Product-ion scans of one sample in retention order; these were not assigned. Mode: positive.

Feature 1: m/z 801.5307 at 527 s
peakList:
  117.096: 4
  175.139: 5
  186.128: 3
  233.176: 5
  389.253: 4
  447.293: 4
  535.310: 3
  651.393: 3
  709.437: 4
  801.529: 100

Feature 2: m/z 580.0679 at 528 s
peakList:
  89.067: 41
  117.096: 50
  175.141: 45
  299.141: 85
  363.200: 40
  371.249: 42
  389.254: 100
  447.296: 94
  537.338: 37
  577.352: 35

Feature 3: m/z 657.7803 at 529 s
peakList:
  89.067: 51
  117.097: 100
  133.094: 82
  157.128: 57
  175.140: 76
  177.117: 53
  233.180: 49
  505.336: 59
  563.377: 46
  654.419: 46

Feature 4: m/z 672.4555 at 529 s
peakList:
  117.097: 14
  133.092: 15
  144.084: 7
  157.129: 9
  175.137: 10
  447.292: 10
  505.333: 8
  669.446: 24
  669.954: 17
  670.458: 100

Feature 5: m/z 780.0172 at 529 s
peakList:
  103.046: 4
  117.097: 5
  175.138: 5
  186.128: 5
  233.179: 4
  389.254: 4
  447.297: 4
  505.334: 4
  693.987: 6
  780.017: 100

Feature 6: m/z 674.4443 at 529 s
peakList:
  87.052: 11
  117.098: 20
  133.091: 12
  175.137: 11
  389.257: 9
  447.291: 9
  505.339: 15
  670.960: 38
  671.459: 27
  674.444: 100

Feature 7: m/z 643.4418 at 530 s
peakList:
  117.098: 65
  133.090: 34
  157.128: 35
  175.139: 58
  233.183: 36
  447.295: 50
  640.418: 100
  640.756: 62
  641.095: 35
  641.938: 37

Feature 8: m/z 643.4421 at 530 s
peakList:
  117.097: 100
  133.092: 53
  157.128: 37
  175.138: 48
  389.255: 43
  447.291: 60
  621.421: 32
  640.421: 59
  640.754: 43
  641.423: 61

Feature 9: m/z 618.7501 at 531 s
peakList:
  89.067: 15
  117.097: 24
  175.137: 23
  389.255: 19
  447.292: 26
  483.299: 16
  615.402: 57
  615.741: 100
  616.074: 71
  616.413: 25

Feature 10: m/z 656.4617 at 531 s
peakList:
  87.051: 49
  117.098: 86
  133.092: 61
  175.138: 42
  389.255: 48
  447.303: 47
  505.336: 100
  563.379: 46
  597.351: 44
  654.427: 70

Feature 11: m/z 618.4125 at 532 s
peakList:
  117.098: 18
  175.137: 13
  233.179: 9
  447.289: 12
  615.050: 10
  615.406: 94
  615.584: 9
  615.743: 100
  616.075: 59
  616.407: 29

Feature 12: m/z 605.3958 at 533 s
peakList:
  87.051: 7
  117.096: 16
  377.180: 7
  389.255: 9
  447.292: 10
  505.335: 9
  551.303: 9
  563.378: 9
  603.411: 16
  605.391: 100

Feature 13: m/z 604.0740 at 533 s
peakList:
  87.051: 30
  117.098: 44
  175.138: 28
  331.214: 25
  505.335: 26
  563.377: 23
  600.731: 88
  601.065: 100
  601.401: 38
  601.730: 44

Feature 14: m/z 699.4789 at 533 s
peakList:
  117.097: 8
  157.107: 3
  175.138: 5
  233.179: 4
  389.252: 6
  447.295: 8
  505.334: 5
  563.375: 6
  621.418: 4
  699.478: 100

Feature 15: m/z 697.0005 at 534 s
peakList:
  117.098: 61
  175.139: 40
  389.251: 60
  447.293: 67
  505.338: 52
  563.377: 43
  693.461: 48
  693.788: 100
  694.125: 68
  694.463: 43

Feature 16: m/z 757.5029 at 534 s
peakList:
  117.098: 7
  157.126: 3
  175.138: 7
  389.253: 4
  447.296: 4
  505.302: 3
  621.392: 4
  711.958: 8
  737.472: 4
  757.502: 100

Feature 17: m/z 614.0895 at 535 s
peakList:
  89.066: 29
  99.088: 28
  115.082: 27
  117.097: 31
  389.244: 30
  447.294: 46
  505.332: 40
  563.374: 29
  611.387: 100
  611.892: 96

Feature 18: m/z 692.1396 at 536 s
peakList:
  117.097: 100
  133.091: 39
  157.125: 40
  175.138: 81
  389.255: 50
  447.295: 40
  505.325: 31
  688.778: 43
  689.117: 41
  689.441: 29

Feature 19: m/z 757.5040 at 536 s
peakList:
  99.088: 4
  117.096: 7
  175.137: 8
  447.260: 5
  447.296: 5
  505.336: 5
  679.425: 5
  711.956: 10
  713.955: 5
  757.504: 100

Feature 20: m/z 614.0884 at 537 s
peakList:
  117.097: 58
  175.138: 53
  233.178: 45
  389.252: 75
  447.293: 80
  505.334: 75
  563.372: 59
  611.389: 100
  611.890: 77
  612.402: 53

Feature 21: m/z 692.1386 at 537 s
peakList:
  87.052: 53
  89.066: 51
  99.087: 53
  117.097: 100
  133.092: 83
  175.139: 69
  177.116: 57
  233.180: 60
  505.336: 69
  689.119: 60

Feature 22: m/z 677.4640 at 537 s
peakList:
  87.052: 46
  115.081: 34
  117.096: 78
  133.090: 63
  157.127: 36
  175.140: 61
  233.178: 42
  674.107: 61
  674.442: 100
  674.781: 44

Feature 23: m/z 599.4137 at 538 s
peakList:
  99.086: 43
  117.097: 100
  175.138: 53
  313.202: 37
  389.251: 98
  447.290: 60
  505.336: 62
  563.378: 38
  595.363: 38
  596.390: 52

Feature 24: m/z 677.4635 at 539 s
peakList:
  99.087: 43
  117.097: 100
  133.092: 71
  157.126: 44
  175.139: 78
  177.120: 46
  505.335: 55
  653.408: 40
  674.108: 60
  674.433: 62

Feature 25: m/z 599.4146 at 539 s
peakList:
  115.082: 36
  117.097: 100
  175.139: 61
  177.118: 37
  233.180: 39
  331.213: 37
  389.254: 78
  447.292: 47
  505.334: 36
  537.328: 35

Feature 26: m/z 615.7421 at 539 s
peakList:
  99.087: 12
  117.097: 19
  331.215: 10
  349.186: 11
  389.256: 18
  447.296: 15
  505.330: 15
  563.379: 9
  612.396: 9
  615.742: 100

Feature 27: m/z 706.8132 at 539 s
peakList:
  87.053: 50
  99.086: 39
  117.097: 71
  133.092: 61
  175.139: 100
  188.108: 40
  389.252: 58
  447.293: 46
  621.424: 40
  703.121: 45

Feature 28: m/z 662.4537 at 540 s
peakList:
  89.065: 41
  99.088: 41
  115.080: 43
  117.098: 75
  133.091: 100
  175.138: 69
  447.292: 40
  659.429: 78
  659.767: 35
  660.104: 44

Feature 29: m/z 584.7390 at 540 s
peakList:
  89.067: 63
  117.097: 63
  133.092: 63
  157.128: 75
  299.141: 88
  389.258: 76
  435.259: 57
  563.382: 58
  582.367: 100
  582.871: 82

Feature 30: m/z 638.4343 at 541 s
peakList:
  87.052: 100
  117.097: 48
  133.091: 34
  175.138: 48
  389.252: 47
  447.306: 35
  635.091: 69
  635.153: 63
  635.421: 47
  635.759: 41

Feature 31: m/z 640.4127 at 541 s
peakList:
  87.052: 18
  89.067: 8
  117.097: 9
  157.128: 6
  175.136: 7
  425.256: 5
  447.290: 6
  563.375: 5
  621.415: 7
  640.412: 100

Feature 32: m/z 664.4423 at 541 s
peakList:
  87.052: 5
  117.097: 9
  133.091: 9
  157.130: 4
  175.138: 6
  177.117: 6
  447.294: 8
  563.382: 5
  661.741: 5
  664.440: 100

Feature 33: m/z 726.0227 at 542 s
peakList:
  117.097: 100
  175.138: 65
  233.180: 45
  389.252: 50
  447.296: 86
  505.338: 55
  563.376: 49
  621.423: 40
  722.803: 57
  723.145: 47

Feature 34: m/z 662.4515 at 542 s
peakList:
  115.081: 57
  117.096: 100
  133.092: 54
  157.129: 54
  175.139: 65
  447.294: 65
  505.335: 48
  621.421: 44
  659.422: 54
  659.765: 81

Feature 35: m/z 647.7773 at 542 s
peakList:
  115.083: 53
  117.097: 100
  133.092: 77
  157.128: 81
  175.138: 53
  421.243: 53
  447.294: 85
  505.332: 61
  644.757: 84
  645.096: 90

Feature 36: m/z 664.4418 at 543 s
peakList:
  99.086: 6
  117.097: 9
  133.091: 6
  175.139: 5
  389.251: 7
  447.295: 8
  505.337: 9
  549.350: 7
  563.374: 6
  664.441: 100

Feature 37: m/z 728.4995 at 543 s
peakList:
  117.097: 8
  175.139: 5
  186.129: 3
  389.254: 7
  447.293: 9
  505.337: 7
  563.378: 5
  621.419: 4
  679.462: 4
  728.500: 100

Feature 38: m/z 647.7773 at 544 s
peakList:
  115.082: 35
  117.097: 100
  133.090: 88
  175.137: 61
  177.119: 46
  389.252: 61
  447.293: 47
  505.336: 40
  621.420: 36
  644.753: 53

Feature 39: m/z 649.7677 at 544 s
peakList:
  115.081: 5
  117.097: 11
  133.092: 6
  175.140: 6
  389.256: 5
  447.297: 7
  505.338: 7
  563.378: 6
  647.441: 6
  649.764: 100

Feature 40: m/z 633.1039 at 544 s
peakList:
  87.051: 72
  117.097: 100
  133.091: 51
  157.128: 61
  175.137: 44
  389.252: 41
  447.290: 42
  630.081: 59
  630.419: 96
  630.751: 57

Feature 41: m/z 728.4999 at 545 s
peakList:
  117.097: 8
  175.139: 4
  186.130: 3
  389.251: 7
  447.293: 8
  505.337: 6
  563.378: 6
  621.417: 4
  679.463: 3
  728.499: 100

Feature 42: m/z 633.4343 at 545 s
peakList:
  89.068: 41
  99.087: 27
  117.096: 100
  175.137: 69
  313.207: 31
  349.186: 30
  389.251: 47
  505.330: 46
  630.080: 37
  630.417: 74

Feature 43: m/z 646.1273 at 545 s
peakList:
  117.097: 100
  133.091: 63
  175.139: 57
  389.252: 60
  447.296: 86
  505.331: 51
  563.379: 43
  621.417: 52
  644.087: 64
  644.420: 55

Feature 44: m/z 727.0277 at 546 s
peakList:
  117.097: 94
  157.127: 43
  175.138: 100
  233.179: 46
  389.252: 77
  447.295: 82
  505.336: 82
  563.375: 57
  621.422: 64
  679.461: 63

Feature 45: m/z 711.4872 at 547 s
peakList:
  87.052: 45
  115.081: 29
  117.097: 100
  133.091: 33
  175.137: 43
  177.117: 46
  233.180: 35
  708.120: 51
  708.472: 50
  708.809: 38

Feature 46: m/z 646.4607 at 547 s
peakList:
  117.096: 49
  175.139: 59
  389.253: 62
  393.210: 37
  447.296: 57
  505.340: 54
  563.375: 33
  644.089: 78
  644.417: 100
  644.759: 78

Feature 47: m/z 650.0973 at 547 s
peakList:
  117.097: 14
  133.092: 7
  175.136: 9
  389.255: 10
  411.251: 7
  447.296: 18
  505.334: 10
  563.381: 12
  621.414: 7
  650.100: 100

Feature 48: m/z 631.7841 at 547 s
peakList:
  117.097: 75
  175.137: 60
  389.251: 65
  447.291: 100
  505.337: 85
  563.371: 53
  621.415: 53
  629.407: 38
  629.748: 39
  630.074: 52

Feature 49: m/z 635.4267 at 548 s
peakList:
  87.052: 9
  117.097: 18
  331.208: 9
  389.253: 17
  447.296: 17
  505.336: 14
  563.376: 11
  621.419: 13
  632.410: 14
  635.423: 100

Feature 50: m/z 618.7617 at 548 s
peakList:
  115.082: 40
  117.096: 100
  133.090: 49
  175.138: 78
  313.199: 42
  331.211: 35
  389.250: 72
  447.293: 97
  505.335: 49
  563.377: 48

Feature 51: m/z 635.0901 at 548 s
peakList:
  117.096: 10
  175.138: 7
  389.254: 9
  407.230: 6
  447.292: 13
  505.333: 12
  563.377: 8
  621.414: 7
  632.406: 6
  635.089: 100

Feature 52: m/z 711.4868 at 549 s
peakList:
  99.087: 51
  115.081: 44
  117.097: 100
  133.091: 64
  144.083: 45
  175.139: 67
  177.118: 51
  707.796: 44
  708.130: 46
  708.465: 49

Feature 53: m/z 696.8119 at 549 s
peakList:
  87.051: 47
  99.088: 60
  117.098: 100
  133.093: 73
  175.139: 70
  505.330: 45
  623.406: 44
  693.453: 66
  693.790: 79
  694.135: 54

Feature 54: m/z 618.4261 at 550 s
peakList:
  117.097: 100
  133.090: 49
  175.139: 45
  186.131: 39
  389.251: 82
  447.295: 89
  505.336: 63
  563.370: 48
  615.059: 44
  615.400: 66

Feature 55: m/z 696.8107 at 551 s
peakList:
  87.053: 35
  99.088: 40
  117.098: 100
  133.090: 42
  175.139: 67
  177.118: 42
  233.178: 44
  447.292: 41
  693.452: 35
  693.788: 36

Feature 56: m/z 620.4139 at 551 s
peakList:
  117.097: 9
  175.138: 8
  389.254: 9
  421.243: 6
  447.293: 15
  454.283: 6
  483.307: 8
  505.342: 9
  563.375: 10
  620.413: 100

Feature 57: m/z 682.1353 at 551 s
peakList:
  87.051: 39
  99.087: 44
  115.082: 45
  117.097: 74
  133.092: 100
  175.138: 50
  177.118: 39
  389.249: 39
  679.124: 73
  679.455: 79

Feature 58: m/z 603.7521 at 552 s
peakList:
  99.089: 57
  117.096: 89
  157.129: 60
  175.137: 62
  313.202: 53
  389.255: 83
  435.253: 48
  447.294: 100
  505.336: 62
  563.376: 85

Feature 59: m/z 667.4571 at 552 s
peakList:
  87.051: 74
  117.096: 74
  133.093: 42
  157.127: 29
  175.138: 68
  463.296: 29
  477.305: 30
  664.102: 36
  664.440: 100
  664.771: 35

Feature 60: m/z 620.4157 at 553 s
peakList:
  117.098: 8
  157.129: 5
  305.162: 7
  389.252: 11
  447.294: 11
  454.287: 6
  505.334: 8
  563.380: 8
  595.364: 6
  620.413: 100

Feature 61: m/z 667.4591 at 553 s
peakList:
  87.052: 100
  89.068: 44
  115.082: 45
  117.098: 89
  133.091: 65
  175.138: 90
  177.118: 38
  563.374: 36
  664.103: 61
  664.437: 87

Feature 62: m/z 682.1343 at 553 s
peakList:
  89.067: 66
  99.086: 64
  117.098: 98
  133.092: 90
  175.138: 100
  433.268: 67
  447.290: 83
  505.332: 75
  621.421: 73
  679.453: 66

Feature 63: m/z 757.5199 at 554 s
peakList:
  117.098: 8
  175.137: 7
  186.130: 5
  389.253: 6
  447.295: 8
  505.334: 8
  563.377: 6
  621.419: 6
  679.463: 5
  757.521: 100

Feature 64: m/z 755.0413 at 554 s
peakList:
  117.097: 100
  175.138: 74
  233.179: 55
  389.254: 66
  447.295: 83
  505.336: 68
  563.377: 56
  621.418: 53
  711.960: 36
  737.499: 39

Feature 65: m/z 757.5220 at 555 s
peakList:
  117.097: 8
  175.138: 8
  233.179: 4
  389.253: 7
  447.294: 9
  505.335: 8
  563.377: 7
  621.421: 6
  679.459: 5
  757.522: 100

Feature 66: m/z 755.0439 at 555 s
peakList:
  117.097: 97
  157.109: 43
  175.137: 79
  233.179: 51
  389.255: 72
  447.295: 100
  505.337: 69
  563.379: 74
  621.419: 74
  679.462: 62

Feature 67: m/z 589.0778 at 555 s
peakList:
  117.097: 100
  175.140: 79
  313.203: 50
  333.192: 44
  389.256: 70
  391.235: 43
  447.295: 79
  563.374: 65
  565.356: 46
  585.720: 64

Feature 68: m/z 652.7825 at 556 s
peakList:
  87.051: 63
  117.097: 100
  133.092: 78
  175.138: 63
  389.250: 73
  447.295: 62
  477.305: 53
  649.427: 61
  649.758: 69
  650.095: 54

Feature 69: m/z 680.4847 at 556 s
peakList:
  117.098: 22
  175.138: 21
  389.255: 27
  447.297: 26
  505.341: 28
  563.375: 22
  677.409: 27
  678.109: 73
  678.443: 100
  678.779: 63

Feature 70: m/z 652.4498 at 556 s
peakList:
  87.050: 50
  115.083: 53
  117.098: 100
  133.091: 54
  175.139: 95
  447.289: 69
  505.331: 76
  563.376: 48
  649.429: 80
  649.766: 60

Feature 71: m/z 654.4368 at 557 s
peakList:
  115.081: 5
  117.098: 9
  133.093: 6
  349.189: 6
  389.250: 6
  447.293: 9
  505.332: 8
  563.377: 7
  639.392: 5
  654.436: 100

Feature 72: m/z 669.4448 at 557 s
peakList:
  117.097: 11
  133.092: 7
  175.139: 8
  389.251: 8
  393.213: 7
  440.272: 10
  447.296: 15
  505.333: 10
  621.421: 7
  669.442: 100

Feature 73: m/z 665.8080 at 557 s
peakList:
  117.097: 39
  133.091: 30
  175.137: 41
  389.253: 54
  447.293: 60
  505.331: 48
  563.378: 50
  663.434: 86
  663.765: 100
  664.104: 84

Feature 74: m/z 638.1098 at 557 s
peakList:
  117.097: 49
  175.139: 41
  233.179: 47
  505.338: 41
  634.754: 70
  635.085: 48
  635.418: 100
  635.659: 87
  635.917: 95
  636.159: 64

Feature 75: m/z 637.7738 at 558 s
peakList:
  117.097: 77
  157.128: 37
  175.139: 56
  389.250: 56
  563.377: 42
  634.754: 40
  635.084: 43
  635.416: 100
  635.663: 58
  635.911: 56

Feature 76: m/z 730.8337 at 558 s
peakList:
  115.082: 37
  117.097: 100
  133.091: 74
  175.138: 41
  554.514: 42
  727.485: 72
  727.812: 57
  728.148: 41
  728.499: 82
  729.003: 60

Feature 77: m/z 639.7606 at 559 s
peakList:
  89.067: 6
  117.097: 11
  133.092: 7
  175.139: 4
  375.239: 5
  389.256: 8
  447.295: 10
  621.419: 5
  637.431: 5
  639.762: 100

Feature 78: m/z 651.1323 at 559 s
peakList:
  117.097: 55
  133.091: 29
  331.214: 27
  389.251: 46
  447.292: 62
  505.333: 50
  563.375: 37
  648.757: 70
  649.093: 100
  649.425: 50

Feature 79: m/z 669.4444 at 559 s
peakList:
  87.051: 15
  117.098: 12
  175.139: 17
  389.253: 16
  393.212: 11
  447.296: 18
  505.338: 16
  563.380: 15
  621.417: 11
  669.447: 100

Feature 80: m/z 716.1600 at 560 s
peakList:
  89.067: 59
  99.087: 56
  117.097: 96
  133.092: 100
  175.138: 56
  177.118: 55
  447.286: 43
  712.803: 45
  713.141: 89
  713.478: 74

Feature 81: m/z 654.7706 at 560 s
peakList:
  117.097: 15
  175.138: 9
  313.201: 8
  389.249: 16
  447.290: 19
  505.334: 15
  563.376: 12
  621.421: 14
  639.396: 9
  654.770: 100

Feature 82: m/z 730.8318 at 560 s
peakList:
  99.087: 78
  117.097: 72
  133.091: 64
  157.129: 52
  175.137: 77
  447.289: 37
  727.139: 59
  727.480: 100
  727.813: 63
  728.497: 60

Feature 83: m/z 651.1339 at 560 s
peakList:
  117.097: 20
  175.139: 17
  389.249: 22
  447.294: 22
  505.332: 23
  563.373: 15
  621.416: 19
  648.757: 79
  649.091: 100
  649.425: 49

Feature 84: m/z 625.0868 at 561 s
peakList:
  99.087: 6
  117.097: 7
  175.139: 7
  389.254: 7
  447.295: 8
  505.332: 7
  563.377: 6
  621.417: 5
  622.030: 7
  625.085: 100

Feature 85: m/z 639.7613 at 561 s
peakList:
  117.098: 7
  175.138: 7
  313.204: 7
  389.252: 10
  447.294: 11
  505.338: 8
  563.379: 8
  595.365: 5
  621.420: 7
  639.761: 100

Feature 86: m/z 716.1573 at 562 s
peakList:
  117.097: 92
  133.092: 57
  157.127: 50
  175.139: 100
  177.117: 37
  505.335: 35
  712.467: 62
  712.805: 50
  713.135: 96
  713.468: 56

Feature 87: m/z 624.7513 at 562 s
peakList:
  117.097: 6
  175.138: 8
  389.255: 7
  447.294: 10
  505.336: 8
  551.341: 5
  563.376: 5
  621.418: 7
  622.030: 7
  624.751: 100

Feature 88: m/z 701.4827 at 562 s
peakList:
  99.087: 9
  117.097: 18
  175.138: 11
  177.117: 11
  698.127: 10
  698.455: 100
  698.797: 11
  698.954: 61
  699.458: 33
  699.962: 13

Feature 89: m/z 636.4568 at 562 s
peakList:
  117.097: 47
  133.092: 29
  175.137: 31
  389.256: 49
  447.296: 49
  505.335: 38
  563.380: 34
  634.084: 100
  634.418: 90
  634.749: 66

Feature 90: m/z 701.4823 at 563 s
peakList:
  99.087: 15
  117.097: 28
  133.092: 15
  157.128: 11
  175.138: 19
  698.125: 12
  698.454: 100
  698.956: 71
  699.457: 35
  699.965: 15

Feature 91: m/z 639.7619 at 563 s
peakList:
  117.097: 10
  175.137: 6
  363.201: 5
  389.253: 12
  447.293: 12
  483.306: 6
  505.336: 7
  563.379: 8
  621.422: 6
  639.760: 100

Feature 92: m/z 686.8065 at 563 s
peakList:
  99.088: 38
  117.098: 65
  133.091: 47
  175.137: 37
  177.118: 37
  233.178: 35
  683.451: 100
  683.790: 73
  684.125: 42
  684.452: 34

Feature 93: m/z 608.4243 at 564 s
peakList:
  117.097: 95
  371.248: 46
  389.251: 93
  391.233: 49
  447.293: 100
  449.272: 50
  505.334: 57
  563.376: 50
  565.362: 45
  605.395: 42

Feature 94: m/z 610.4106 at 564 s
peakList:
  117.097: 7
  133.091: 5
  175.136: 4
  389.255: 9
  391.234: 5
  447.294: 9
  449.279: 5
  505.335: 6
  563.376: 5
  610.409: 100

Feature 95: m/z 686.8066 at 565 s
peakList:
  87.052: 50
  99.088: 49
  117.097: 100
  133.091: 77
  175.138: 60
  177.116: 53
  233.180: 47
  447.292: 48
  683.450: 77
  683.784: 70

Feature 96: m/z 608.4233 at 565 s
peakList:
  99.087: 40
  117.097: 100
  175.137: 56
  233.178: 42
  389.258: 78
  447.297: 85
  449.274: 34
  505.338: 79
  563.375: 70
  565.358: 35

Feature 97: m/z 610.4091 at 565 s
peakList:
  117.098: 8
  175.138: 6
  381.239: 4
  389.254: 10
  447.295: 9
  449.277: 5
  468.300: 4
  505.336: 7
  563.379: 6
  610.409: 100

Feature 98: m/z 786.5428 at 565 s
peakList:
  117.097: 7
  175.138: 6
  389.253: 6
  447.296: 7
  505.338: 7
  563.377: 7
  621.420: 6
  679.461: 6
  737.502: 4
  786.542: 100

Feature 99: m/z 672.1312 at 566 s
peakList:
  117.097: 55
  133.092: 39
  175.139: 43
  505.334: 31
  637.413: 29
  668.777: 65
  669.112: 94
  669.436: 100
  669.936: 59
  670.439: 30

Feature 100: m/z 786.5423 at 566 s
peakList:
  117.097: 7
  175.138: 5
  389.255: 7
  447.295: 8
  505.336: 8
  563.378: 7
  621.421: 5
  679.463: 6
  737.504: 4
  786.543: 100

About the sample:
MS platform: impact
Preparation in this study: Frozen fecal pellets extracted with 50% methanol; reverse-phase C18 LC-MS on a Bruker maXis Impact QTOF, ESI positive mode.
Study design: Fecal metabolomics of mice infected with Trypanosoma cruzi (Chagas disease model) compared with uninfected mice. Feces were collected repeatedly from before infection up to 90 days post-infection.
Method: LC-MS C18 positive ESI, maXis Impact
Run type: pooled QC
Repository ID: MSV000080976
